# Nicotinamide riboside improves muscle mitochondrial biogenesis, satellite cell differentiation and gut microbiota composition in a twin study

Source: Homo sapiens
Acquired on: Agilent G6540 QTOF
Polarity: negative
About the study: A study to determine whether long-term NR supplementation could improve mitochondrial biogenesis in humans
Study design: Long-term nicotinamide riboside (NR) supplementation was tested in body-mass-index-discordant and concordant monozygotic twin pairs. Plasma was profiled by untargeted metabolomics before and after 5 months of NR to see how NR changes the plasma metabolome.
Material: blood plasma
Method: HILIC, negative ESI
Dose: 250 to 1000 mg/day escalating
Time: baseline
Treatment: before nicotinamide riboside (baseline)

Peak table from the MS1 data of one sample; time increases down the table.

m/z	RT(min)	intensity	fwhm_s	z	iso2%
829.006	0.66	1.4e3	36	-	-
847.006	0.66	1.1e3	56	-	-
719.011	0.67	1.3e3	4	-	-
176.999	0.67	1.2e3	6	-	-
236.989	0.67	1.0e3	4	-	-
594.998	0.68	1.6e3	39	-	-
364.993	0.68	1.5e3	13	-	-
192.990	0.68	1.5e3	15	-	-
474.994	0.68	1.5e3	58	-	-
328.996	0.68	1.4e3	10	-	-
293.175	0.68	1.2e3	4	-	-
246.993	0.68	1.2e3	5	-	-
885.013	0.68	1.2e3	6	-	-
248.997	0.68	1.1e3	21	-	-
799.012	0.68	1.0e3	6	-	-
412.999	0.69	1.5e3	7	-	-
749.001	0.69	1.4e3	21	-	-
643.006	0.69	1.2e3	7	-	-
815.005	0.69	1.1e3	43	-	-
861.005	0.69	1.1e3	44	-	-
899.004	0.69	1.1e3	20	-	-
270.999	0.69	1.1e3	4	-	-
278.990	0.70	1.5e3	15	-	-
689.000	0.70	1.5e3	43	-	-
487.002	0.70	1.4e3	4	-	-
786.997	0.70	1.0e3	10	-	-
891.010	0.71	1.0e3	17	-	-
282.996	0.72	1.5e3	7	-	-
792.531	0.72	1.2e3	12	1	57
240.990	0.72	1.2e3	4	-	-
753.003	0.72	1.2e3	40	-	-
256.990	0.74	1.4e3	5	-	-
794.543	0.74	1.0e3	6	-	-
871.548	0.74	9.7e2	11	-	-
941.002	0.75	1.1e3	18	-	-
526.996	0.76	1.5e3	16	-	-
812.998	0.76	1.0e3	5	-	-
254.988	0.77	1.4e3	5	-	-
486.995	0.78	1.6e3	4	-	-
314.996	0.78	1.3e3	3	-	-
181.050	0.78	1.2e3	2	-	-
284.995	0.78	1.2e3	10	-	-
849.010	0.78	1.2e3	26	-	-
266.989	0.78	1.0e3	6	-	-
870.547	0.80	1.5e3	12	-	-
364.995	0.80	1.3e3	7	-	-
781.004	0.80	1.2e3	12	-	-
292.990	0.80	1.2e3	9	-	-
252.989	0.80	1.1e3	7	-	-
304.992	0.81	1.2e3	7	-	-
530.995	0.81	1.1e3	6	-	-
670.992	0.81	1.0e3	7	-	-
901.013	0.81	1.0e3	5	-	-
761.002	0.81	1.0e3	6	-	-
274.993	0.82	1.3e3	3	-	-
825.003	0.82	1.1e3	30	-	-
703.009	0.82	9.9e2	6	-	-
332.995	0.83	1.5e3	9	-	-
726.996	0.83	1.2e3	6	-	-
630.997	0.83	1.2e3	11	-	-
799.001	0.83	1.2e3	40	-	-
286.992	0.83	1.1e3	5	-	-
592.996	0.83	1.0e3	6	-	-
724.998	0.84	1.2e3	12	-	-
837.000	0.84	9.6e2	8	-	-
392.987	0.85	1.3e3	2	-	-
632.990	0.85	1.2e3	6	-	-
660.997	0.86	1.2e3	8	-	-
855.655	0.87	1.2e3	5	-	-
714.996	0.87	1.1e3	5	-	-
322.996	0.88	1.4e3	8	-	-
732.997	0.88	1.1e3	9	-	-
685.006	0.88	9.7e2	7	-	-
336.989	0.89	1.4e3	9	-	-
593.007	0.91	1.2e3	4	-	-
283.000	0.92	1.4e3	8	-	-
334.992	0.92	1.4e3	12	-	-
857.640	0.92	1.2e3	2	-	-
773.582	0.92	1.2e3	5	-	-
346.993	0.92	1.1e3	9	-	-
929.001	0.92	9.9e2	12	-	-
464.995	0.93	1.5e3	6	-	-
364.990	0.93	1.4e3	10	-	-
659.004	0.93	1.2e3	8	-	-
280.992	0.93	1.2e3	6	-	-
684.996	0.93	1.1e3	4	-	-
780.995	0.93	1.0e3	4	-	-
450.990	0.94	1.5e3	9	-	-
274.991	0.94	1.3e3	7	-	-
608.992	0.94	1.2e3	7	-	-
845.007	0.94	1.1e3	16	-	-
512.991	0.95	1.2e3	4	-	-
907.010	0.95	9.8e2	26	-	-
470.993	0.96	1.4e3	11	-	-
750.539	0.97	1.2e3	2	-	-
346.998	0.97	1.2e3	4	-	-
454.993	0.98	1.5e3	6	-	-
316.990	0.99	1.3e3	3	-	-
256.987	0.99	1.1e3	4	-	-
773.011	0.99	1.0e3	4	-	-
